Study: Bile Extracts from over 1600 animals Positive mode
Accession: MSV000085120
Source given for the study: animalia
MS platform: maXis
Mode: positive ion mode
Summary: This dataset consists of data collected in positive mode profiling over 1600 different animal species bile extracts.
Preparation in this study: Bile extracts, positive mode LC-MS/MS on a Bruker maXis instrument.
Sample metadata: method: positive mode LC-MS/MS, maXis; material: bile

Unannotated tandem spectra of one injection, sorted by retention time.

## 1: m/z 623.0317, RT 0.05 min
|ProductMz|Relative|
|---|---|
|125.9927|4|
|204.9742|4|
|269.9376|4|
|287.9520|4|
|289.9416|7|
|290.9254|5|
|331.9539|10|
|333.9519|4|
|351.9599|8|
|353.9531|5|
|373.9656|4|
|391.9727|3|
|393.9701|20|
|395.9640|4|
|413.9756|15|
|415.9680|13|
|455.9852|20|
|457.9824|9|
|475.9934|24|
|477.9896|43|
|478.9875|6|
|540.0036|100|
|541.0060|12|
|558.0175|36|
|559.0103|4|
|623.0307|95|

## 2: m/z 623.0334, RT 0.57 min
|ProductMz|Relative|
|---|---|
|125.9934|4|
|287.9453|6|
|289.9416|8|
|290.9246|4|
|291.9356|4|
|309.9507|4|
|329.9536|4|
|331.9525|11|
|333.9557|4|
|351.9585|9|
|352.9410|4|
|353.9533|6|
|373.9583|4|
|393.9690|19|
|394.9739|3|
|395.9677|5|
|411.9814|4|
|413.9771|17|
|415.9702|14|
|416.9681|4|
|455.9890|21|
|457.9834|6|
|475.9916|20|
|477.9888|39|
|478.9774|5|
|540.0058|100|
|541.0015|14|
|558.0177|40|
|559.0139|4|
|623.0331|89|

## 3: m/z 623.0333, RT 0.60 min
|ProductMz|Relative|
|---|---|
|125.9946|4|
|204.9760|4|
|269.9346|4|
|287.9436|5|
|289.9376|7|
|291.9361|4|
|311.9466|4|
|331.9537|10|
|333.9464|4|
|351.9611|8|
|353.9564|4|
|371.9646|4|
|373.9543|4|
|393.9705|21|
|395.9666|4|
|413.9755|16|
|414.9722|3|
|415.9687|15|
|455.9869|17|
|457.9787|9|
|475.9942|24|
|477.9869|40|
|478.9831|6|
|540.0059|97|
|541.0058|14|
|558.0185|32|
|559.0119|4|
|623.0323|100|

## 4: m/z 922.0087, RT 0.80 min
|ProductMz|Relative|
|---|---|
|115.0380|10|
|225.1028|10|
|644.0175|6|
|645.0080|7|
|922.0119|100|

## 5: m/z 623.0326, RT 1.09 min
|ProductMz|Relative|
|---|---|
|125.9940|6|
|274.9299|4|
|287.9465|6|
|289.9438|11|
|290.9303|4|
|291.9389|4|
|309.9492|4|
|311.9518|4|
|329.9559|4|
|331.9532|13|
|333.9453|4|
|351.9601|8|
|352.9455|5|
|353.9544|4|
|371.9723|4|
|373.9560|4|
|391.9749|4|
|393.9690|20|
|395.9664|5|
|413.9776|17|
|415.9698|16|
|455.9858|18|
|457.9872|6|
|475.9920|23|
|477.9897|48|
|478.9865|6|
|540.0080|100|
|541.0082|11|
|558.0170|36|
|559.0181|5|
|623.0318|100|

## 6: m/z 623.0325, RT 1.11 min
|ProductMz|Relative|
|---|---|
|125.9924|4|
|204.9720|4|
|245.9386|3|
|269.9388|3|
|274.9343|3|
|287.9471|6|
|289.9437|6|
|290.9286|3|
|291.9355|4|
|311.9486|4|
|329.9542|4|
|331.9550|11|
|333.9460|4|
|351.9588|6|
|353.9534|5|
|371.9690|3|
|373.9626|4|
|391.9759|5|
|393.9704|23|
|413.9765|14|
|415.9721|14|
|416.9572|4|
|455.9851|21|
|457.9841|7|
|475.9964|24|
|477.9893|37|
|478.9767|4|
|540.0060|100|
|541.0132|12|
|558.0169|32|
|559.0198|4|
|623.0305|92|

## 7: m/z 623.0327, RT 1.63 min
|ProductMz|Relative|
|---|---|
|204.9743|4|
|287.9461|4|
|289.9444|5|
|290.9275|4|
|291.9386|4|
|331.9534|11|
|333.9497|4|
|351.9603|8|
|353.9541|5|
|373.9661|4|
|393.9672|21|
|413.9719|14|
|414.9688|4|
|415.9703|14|
|455.9836|19|
|457.9863|8|
|475.9943|21|
|477.9900|38|
|478.9837|7|
|539.8757|4|
|540.0048|100|
|541.0095|13|
|558.0168|32|
|559.0171|4|
|623.0314|97|

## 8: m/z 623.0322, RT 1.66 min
|ProductMz|Relative|
|---|---|
|269.9340|5|
|287.9430|5|
|289.9418|8|
|290.9268|5|
|291.9376|4|
|292.9179|4|
|311.9506|4|
|329.9536|4|
|331.9528|12|
|349.9614|3|
|351.9597|12|
|352.9438|4|
|353.9600|4|
|373.9637|5|
|393.9699|23|
|395.9638|4|
|411.9831|3|
|413.9749|16|
|415.9739|14|
|455.9880|19|
|457.9823|7|
|475.9936|26|
|477.0059|4|
|477.9875|37|
|478.9877|4|
|540.0048|100|
|541.0100|13|
|558.0156|35|
|559.0143|5|
|623.0313|93|

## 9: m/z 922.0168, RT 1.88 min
|ProductMz|Relative|
|---|---|
|296.0973|5|
|677.9199|4|
|791.0025|4|
|922.0166|100|

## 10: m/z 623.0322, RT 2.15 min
|ProductMz|Relative|
|---|---|
|125.9946|4|
|269.9330|4|
|287.9475|4|
|289.9386|9|
|291.9351|4|
|331.9515|11|
|351.9562|8|
|352.9378|4|
|353.9568|5|
|373.9648|4|
|393.9680|23|
|395.9653|4|
|411.9751|4|
|413.9741|14|
|415.9732|13|
|416.9584|5|
|455.9868|20|
|457.9792|7|
|475.9931|24|
|477.9890|38|
|478.9832|5|
|540.0051|98|
|541.0056|12|
|558.0151|35|
|559.0149|4|
|623.0309|100|

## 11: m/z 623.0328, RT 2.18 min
|ProductMz|Relative|
|---|---|
|204.9723|4|
|267.9417|3|
|269.9370|6|
|287.9514|4|
|289.9422|7|
|290.9294|4|
|291.9370|4|
|309.9488|4|
|329.9615|4|
|331.9510|10|
|333.9438|5|
|351.9586|8|
|352.9544|4|
|353.9547|7|
|373.9675|4|
|393.9696|20|
|395.9681|5|
|411.9822|3|
|413.9771|12|
|414.9702|4|
|415.9723|13|
|455.9861|20|
|457.9805|7|
|475.9936|22|
|477.9870|40|
|478.9890|5|
|494.0081|4|
|540.0043|100|
|541.0065|14|
|558.0134|29|
|559.0242|5|
|623.0331|91|

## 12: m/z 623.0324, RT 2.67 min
|ProductMz|Relative|
|---|---|
|125.9943|4|
|247.9321|3|
|269.9341|5|
|287.9503|5|
|289.9437|8|
|290.9280|4|
|311.9474|3|
|331.9518|12|
|351.9581|8|
|352.9502|4|
|353.9605|5|
|373.9662|5|
|393.9689|24|
|395.9597|4|
|413.9758|17|
|415.9727|17|
|455.9856|19|
|457.9843|5|
|475.9915|27|
|476.9953|4|
|477.9889|45|
|478.9887|6|
|540.0040|100|
|541.0087|14|
|558.0161|35|
|623.0310|90|

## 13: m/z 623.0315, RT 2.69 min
|ProductMz|Relative|
|---|---|
|125.9941|4|
|245.9351|3|
|274.9306|3|
|287.9437|3|
|289.9459|8|
|290.9294|4|
|291.9377|5|
|329.9565|4|
|331.9547|12|
|333.9509|4|
|351.9581|9|
|352.9425|4|
|353.9533|5|
|373.9660|4|
|391.9756|4|
|393.9673|21|
|395.9636|5|
|413.9742|14|
|415.9694|15|
|416.9673|3|
|455.9885|20|
|457.9855|5|
|475.9904|23|
|477.9879|38|
|478.9828|5|
|540.0061|100|
|541.0118|10|
|558.0164|35|
|559.0206|4|
|623.0325|92|

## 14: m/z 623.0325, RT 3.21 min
|ProductMz|Relative|
|---|---|
|125.9943|4|
|204.9728|4|
|248.9846|3|
|269.9359|5|
|274.9319|3|
|287.9518|7|
|289.9446|7|
|290.9277|6|
|291.9408|5|
|309.9483|4|
|311.9455|4|
|329.9549|4|
|331.9561|13|
|333.9531|5|
|349.9638|4|
|351.9614|11|
|352.9418|4|
|353.9542|7|
|371.9654|3|
|373.9639|4|
|391.9763|4|
|393.9704|28|
|395.9640|4|
|413.9783|17|
|415.9706|16|
|455.9896|25|
|456.9910|3|
|457.9784|7|
|475.9944|26|
|477.9895|41|
|478.9850|6|
|540.0072|100|
|541.0059|11|
|558.0192|37|
|559.0245|5|
|623.0333|99|

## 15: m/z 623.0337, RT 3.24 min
|ProductMz|Relative|
|---|---|
|248.9781|4|
|269.9378|5|
|287.9445|4|
|289.9456|7|
|290.9260|5|
|291.9419|5|
|309.9534|3|
|311.9474|3|
|329.9584|4|
|331.9542|13|
|333.9491|6|
|351.9584|10|
|353.9544|7|
|371.9685|4|
|373.9638|3|
|393.9715|22|
|395.9642|5|
|411.9794|3|
|413.9773|15|
|415.9702|13|
|416.9567|3|
|455.9865|20|
|457.9842|7|
|475.9911|22|
|477.9872|42|
|478.9855|4|
|540.0056|100|
|541.0103|12|
|558.0137|31|
|559.0178|4|
|623.0316|96|

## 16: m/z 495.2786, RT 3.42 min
|ProductMz|Relative|
|---|---|
|103.0639|2|
|126.0244|6|
|133.0981|3|
|143.0865|2|
|145.1091|2|
|149.0265|7|
|151.1048|3|
|157.1026|2|
|163.0398|28|
|164.0383|3|
|197.1325|2|
|199.1496|4|
|203.0246|3|
|207.0310|17|
|208.0682|6|
|209.1369|2|
|211.1474|2|
|215.1492|2|
|229.1618|3|
|235.1198|2|
|248.0839|2|
|255.1765|2|
|260.9573|2|
|261.0352|100|
|309.2580|2|
|351.2318|2|
|460.2622|3|
|462.2735|3|

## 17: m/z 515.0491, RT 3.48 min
|ProductMz|Relative|
|---|---|
|121.1034|9|
|126.0226|26|
|159.1195|12|
|197.1325|8|
|208.0640|19|
|209.1376|10|
|211.0112|12|
|213.1642|9|
|218.9904|8|
|227.1405|13|
|229.0353|14|
|229.1499|10|
|237.0009|10|
|243.1385|8|
|245.1578|21|
|253.1542|9|
|253.1943|11|
|255.0146|100|
|256.0253|10|
|261.0341|12|
|273.0279|26|
|276.9981|13|
|295.0182|11|
|307.2288|8|
|312.9763|9|
|313.0210|26|
|317.2296|10|
|335.2060|14|
|335.2370|16|
|340.1606|10|
|351.2460|8|
|353.1757|10|
|353.2463|44|
|354.2442|14|
|371.2613|12|
|399.0227|10|

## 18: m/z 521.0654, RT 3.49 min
|ProductMz|Relative|
|---|---|
|124.0477|4|
|163.0448|6|
|187.1067|5|
|222.0273|5|
|225.0132|100|
|226.0156|8|
|261.0320|12|
|281.1313|11|
|282.9449|7|
|283.0194|71|
|284.0192|9|
|301.1548|5|
|356.1495|5|
|369.1638|5|

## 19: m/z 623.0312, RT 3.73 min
|ProductMz|Relative|
|---|---|
|125.9954|4|
|204.9751|4|
|269.9367|7|
|274.9275|4|
|287.9475|4|
|289.9422|12|
|290.9281|7|
|291.9353|6|
|311.9492|4|
|329.9567|5|
|331.9532|16|
|333.9455|5|
|351.9595|8|
|353.9521|6|
|373.9601|5|
|393.9715|28|
|395.9626|5|
|413.9730|14|
|414.9640|4|
|415.9720|16|
|416.9582|4|
|455.9867|25|
|457.9851|8|
|475.9929|23|
|477.9899|38|
|478.9812|5|
|494.0072|4|
|540.0064|100|
|541.0063|12|
|558.0170|40|
|559.0276|4|
|623.0334|97|

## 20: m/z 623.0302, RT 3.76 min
|ProductMz|Relative|
|---|---|
|125.9938|5|
|247.9344|4|
|269.9406|3|
|287.9489|5|
|289.9441|7|
|290.9291|5|
|291.9373|4|
|331.9538|10|
|333.9492|4|
|351.9621|10|
|353.9576|4|
|373.9605|5|
|391.9761|4|
|393.9707|25|
|395.9684|5|
|413.9773|15|
|415.9721|16|
|416.9550|4|
|455.9866|18|
|457.9839|7|
|475.9915|22|
|477.9879|40|
|478.9862|6|
|540.0057|100|
|541.0106|11|
|558.0154|33|
|559.0203|5|
|623.0314|96|

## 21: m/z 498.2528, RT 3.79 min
|ProductMz|Relative|
|---|---|
|105.0708|6|
|109.1079|7|
|126.0219|12|
|131.0886|10|
|135.1221|13|
|143.0878|9|
|149.1326|8|
|171.1239|11|
|173.1337|9|
|183.1186|15|
|185.1292|9|
|187.1479|6|
|199.1521|11|
|208.0632|17|
|209.0932|7|
|209.1313|100|
|210.1298|14|
|211.1033|8|
|211.1364|10|
|215.1423|9|
|227.1448|26|
|229.1633|6|
|241.1572|8|
|281.1833|6|
|295.1676|7|
|295.2094|8|
|301.1901|8|
|309.2197|6|
|319.2056|44|
|320.2071|8|
|321.2041|6|
|337.2114|47|
|338.2198|11|
|355.2221|23|
|373.2378|11|
|462.2397|11|

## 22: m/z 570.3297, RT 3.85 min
|ProductMz|Relative|
|---|---|
|95.0874|5|
|104.1084|8|
|126.0292|10|
|147.9579|5|
|148.0080|9|
|181.1076|5|
|184.0745|100|
|185.0661|8|
|207.0275|5|
|209.1395|9|
|251.1789|7|
|255.2115|5|
|258.1055|7|
|269.1532|5|
|293.2361|5|
|299.3120|5|
|333.2183|10|
|351.2338|9|
|381.2056|6|
|452.2384|5|
|453.2845|5|
|471.3062|8|
|473.2757|5|
|478.2207|5|
|487.1911|5|
|516.2007|5|
|533.2061|7|
|534.1982|5|
|534.2371|6|
|535.3063|5|
|550.2227|6|
|552.1937|5|
|552.2266|6|
|552.3224|6|
|552.3708|5|
|568.2192|43|

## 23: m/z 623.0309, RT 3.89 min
|ProductMz|Relative|
|---|---|
|125.9937|4|
|269.9364|5|
|287.9467|6|
|289.9421|8|
|290.9270|4|
|291.9435|5|
|311.9436|4|
|329.9564|4|
|331.9541|13|
|349.9650|4|
|351.9593|9|
|353.9547|5|
|373.9649|4|
|393.9698|23|
|395.9666|4|
|413.9767|16|
|415.9718|14|
|455.9863|20|
|457.9828|7|
|475.9923|25|
|477.9887|39|
|478.9926|5|
|540.0065|100|
|541.0104|12|
|558.0166|35|
|559.0190|4|
|623.0329|94|

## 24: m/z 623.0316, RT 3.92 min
|ProductMz|Relative|
|---|---|
|287.9491|4|
|289.9447|8|
|290.9285|4|
|291.9374|4|
|329.9602|4|
|331.9512|12|
|333.9503|4|
|351.9575|7|
|353.9548|6|
|391.9743|4|
|393.9695|20|
|395.9589|4|
|413.9762|15|
|415.9715|14|
|455.9863|17|
|457.9816|6|
|475.9920|22|
|477.9886|37|
|478.9909|5|
|526.2540|4|
|540.0053|98|
|541.0070|12|
|558.0162|34|
|559.0202|4|
|623.0312|100|

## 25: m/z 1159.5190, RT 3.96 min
|ProductMz|Relative|
|---|---|
|339.2690|8|
|460.2485|15|
|461.2592|7|
|464.2831|100|
|465.2864|38|
|466.2814|13|
|478.2339|9|
|478.2643|7|
|482.3037|18|
|483.2833|12|
|484.2925|5|
|496.1780|5|
|496.2451|16|
|497.2681|8|
|514.2812|18|
|515.2856|9|
|536.2733|11|
|556.2316|5|
|558.3693|5|
|562.2216|5|
|645.1909|5|

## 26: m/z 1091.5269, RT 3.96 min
|ProductMz|Relative|
|---|---|
|335.2364|16|
|353.2468|7|
|371.2599|4|
|460.2496|27|
|461.2550|7|
|462.2453|2|
|464.2826|61|
|465.2837|15|
|466.2824|5|
|478.2592|53|
|479.2634|14|
|480.2564|5|
|482.2944|13|
|483.2996|4|
|496.2714|100|
|497.1696|3|
|497.2763|28|
|498.2776|9|
|514.2812|59|
|515.2860|12|
|516.2895|4|
|536.2614|4|
|995.5616|3|

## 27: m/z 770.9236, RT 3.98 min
|ProductMz|Relative|
|---|---|
|317.2243|3|
|335.2354|21|
|336.2415|6|
|353.2449|8|
|354.2471|2|
|371.2588|3|
|378.1741|3|
|460.2515|31|
|461.2551|10|
|462.2454|3|
|478.2606|59|
|479.2634|17|
|480.2617|6|
|496.2711|100|
|497.2743|33|
|498.2724|9|
|499.2744|2|
|514.2816|46|
|515.2864|15|
|516.2820|4|

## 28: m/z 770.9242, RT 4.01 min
|ProductMz|Relative|
|---|---|
|317.2270|2|
|335.2367|20|
|336.2384|7|
|353.2474|13|
|354.2433|3|
|371.2584|6|
|378.1749|2|
|460.2529|25|
|461.2497|8|
|462.2524|4|
|478.2608|57|
|479.2633|19|
|480.2587|6|
|496.2721|100|
|497.2747|31|
|498.2746|9|
|499.2700|2|
|514.2818|51|
|515.2863|15|
|516.2904|5|

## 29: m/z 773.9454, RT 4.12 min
|ProductMz|Relative|
|---|---|
|319.2424|3|
|337.2511|16|
|338.2550|5|
|462.2656|100|
|463.2688|31|
|464.2679|9|
|480.2759|43|
|481.2789|13|
|482.2784|4|
|498.2866|28|
|499.2903|8|
|500.2888|3|
|516.2963|11|
|517.3020|3|

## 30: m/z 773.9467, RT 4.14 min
|ProductMz|Relative|
|---|---|
|319.2418|3|
|337.2509|16|
|338.2539|4|
|462.2654|100|
|463.2691|30|
|464.2675|9|
|480.2758|43|
|481.2793|13|
|482.2774|4|
|498.2861|29|
|499.2905|9|
|500.2872|2|
|516.2964|11|
|517.2978|3|

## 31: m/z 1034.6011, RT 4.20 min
|ProductMz|Relative|
|---|---|
|337.2507|12|
|338.2552|4|
|462.2655|100|
|463.2690|33|
|464.2674|10|
|480.2758|49|
|481.2797|16|
|482.2785|5|
|498.2867|33|
|499.2898|11|
|500.2888|4|
|516.2972|13|
|517.3012|4|
|1031.5951|7|
|1032.5973|5|

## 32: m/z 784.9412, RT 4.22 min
|ProductMz|Relative|
|---|---|
|126.0251|2|
|208.0615|2|
|319.2415|3|
|337.2526|19|
|338.2507|3|
|395.2504|4|
|413.2633|10|
|414.2720|3|
|462.2661|97|
|463.2702|32|
|464.2668|8|
|480.2757|37|
|481.2773|13|
|482.2767|3|
|484.2495|4|
|498.2876|24|
|499.2899|8|
|500.2764|3|
|502.2643|11|
|503.2612|3|
|516.2991|9|
|517.3069|3|
|520.2685|24|
|521.2690|7|
|522.2768|3|
|538.2803|100|
|539.1961|3|
|539.2842|35|
|540.2822|11|
|541.2861|2|

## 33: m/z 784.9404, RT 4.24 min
|ProductMz|Relative|
|---|---|
|227.1435|2|
|319.2464|2|
|337.2520|18|
|338.2557|5|
|395.2579|3|
|413.2587|8|
|414.2633|2|
|462.2655|100|
|463.2664|26|
|464.2698|10|
|480.2758|33|
|481.2783|13|
|482.2766|4|
|484.2486|5|
|498.2878|19|
|499.2901|5|
|500.2918|3|
|502.2555|11|
|503.2594|2|
|516.2980|8|
|517.3024|2|
|520.2682|23|
|521.2751|7|
|522.2621|3|
|538.2796|98|
|539.2828|28|
|540.2764|10|
|541.2895|2|

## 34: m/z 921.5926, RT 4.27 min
|ProductMz|Relative|
|---|---|
|319.2405|4|
|335.2389|2|
|337.2509|19|
|338.2555|6|
|352.2641|2|
|353.2503|3|
|370.2766|4|
|388.2835|6|
|406.2893|10|
|407.2997|4|
|462.1477|3|
|462.2656|100|
|463.2688|27|
|464.2692|8|
|480.2747|37|
|481.2820|13|
|482.2762|5|
|498.2869|17|
|499.2904|5|
|516.2946|5|

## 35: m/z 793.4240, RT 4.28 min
|ProductMz|Relative|
|---|---|
|319.2387|4|
|337.2518|17|
|338.2518|4|
|395.2560|3|
|413.2477|2|
|462.2675|100|
|463.2706|28|
|464.2674|9|
|465.2711|2|
|480.2775|34|
|481.2823|9|
|498.2035|2|
|498.2891|15|
|499.3018|5|
|500.2070|9|
|501.2138|3|
|502.2732|2|
|516.3020|7|
|517.3027|3|
|518.2310|4|
|519.2271|2|
|520.2712|9|
|521.2670|3|
|538.1697|2|
|538.2787|36|
|539.2734|11|
|554.2209|3|
|555.2526|2|
|560.2606|10|
|561.2716|3|

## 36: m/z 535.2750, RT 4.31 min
|ProductMz|Relative|
|---|---|
|126.0253|6|
|148.0057|49|
|199.1516|4|
|208.0618|6|
|209.1327|5|
|211.1457|2|
|213.1643|5|
|227.1456|8|
|227.1798|4|
|229.1388|3|
|319.2435|12|
|320.2426|3|
|337.2524|39|
|338.2535|13|
|359.2334|6|
|377.2449|7|
|395.1748|3|
|395.2533|29|
|396.2545|4|
|413.2646|30|
|462.1949|8|
|462.2667|100|
|463.2652|33|
|464.2675|12|
|480.2759|12|
|481.2845|3|
|484.2495|48|
|485.2451|6|
|498.2888|4|
|500.2086|13|
|501.2159|5|
|502.2576|39|
|503.2488|3|
|518.2225|10|
|519.2209|3|
|520.2716|27|

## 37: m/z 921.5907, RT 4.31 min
|ProductMz|Relative|
|---|---|
|126.0217|3|
|227.1236|4|
|308.1036|2|
|319.2379|5|
|335.1353|2|
|335.2367|2|
|337.1861|2|
|337.2515|8|
|338.2517|5|
|352.1628|3|
|353.2391|7|
|370.2653|3|
|371.2495|3|
|388.2871|4|
|389.2245|3|
|389.2759|4|
|406.2307|3|
|406.2939|23|
|407.2965|9|
|408.2957|3|
|462.1633|3|
|462.2610|100|
|463.2464|15|
|463.2787|17|
|464.2523|5|
|480.2051|3|
|480.2734|24|
|481.2426|4|
|481.2673|4|
|482.2757|4|
|498.2894|16|
|499.2861|4|
|500.2675|3|
|500.3009|4|
|516.2909|8|
|554.2573|2|

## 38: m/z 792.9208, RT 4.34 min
|ProductMz|Relative|
|---|---|
|208.0689|5|
|319.2453|6|
|337.2513|13|
|338.2553|5|
|395.2541|4|
|396.2527|3|
|413.2506|8|
|462.2676|100|
|463.1356|4|
|463.1916|4|
|463.2681|23|
|464.2634|10|
|465.1861|3|
|480.2753|29|
|481.2394|5|
|481.2846|9|
|484.2280|3|
|498.1837|3|
|498.2870|13|
|499.2775|6|
|500.1826|6|
|500.2169|6|
|501.2115|4|
|516.2925|9|
|519.2256|2|
|520.1969|3|
|520.2508|10|
|521.2823|4|
|538.2792|51|
|539.2855|19|
|540.2965|3|
|554.1837|2|
|554.2291|6|
|555.2169|3|
|560.2622|15|
|561.2782|5|

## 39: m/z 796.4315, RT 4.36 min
|ProductMz|Relative|
|---|---|
|319.2392|7|
|337.2518|25|
|338.2548|5|
|395.2537|4|
|395.2740|6|
|413.2628|10|
|462.2638|99|
|463.2249|11|
|463.2720|39|
|464.2468|10|
|464.2799|15|
|465.2464|4|
|480.1850|4|
|480.2793|32|
|481.2837|5|
|482.2828|7|
|484.1227|4|
|485.2653|4|
|498.2316|6|
|498.2917|14|
|499.2855|6|
|500.1895|8|
|501.2106|5|
|502.2288|8|
|516.3002|10|
|520.1490|4|
|520.2705|24|
|521.2759|9|
|538.2081|14|
|538.2857|100|
|539.2867|32|
|540.2742|5|
|554.2496|4|
|560.1920|7|
|560.2589|28|
|561.2406|10|

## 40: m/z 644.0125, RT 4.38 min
|ProductMz|Relative|
|---|---|
|185.0801|5|
|215.1354|5|
|276.0612|6|
|297.2249|4|
|319.2473|4|
|331.1053|5|
|331.1956|6|
|333.2357|6|
|373.2247|8|
|411.3192|4|
|462.2666|7|
|533.2292|4|
|554.2452|100|
|555.2548|18|
|556.2457|10|
|560.1877|4|
|572.2645|13|
|573.2438|5|
|581.3102|4|
|601.2727|6|
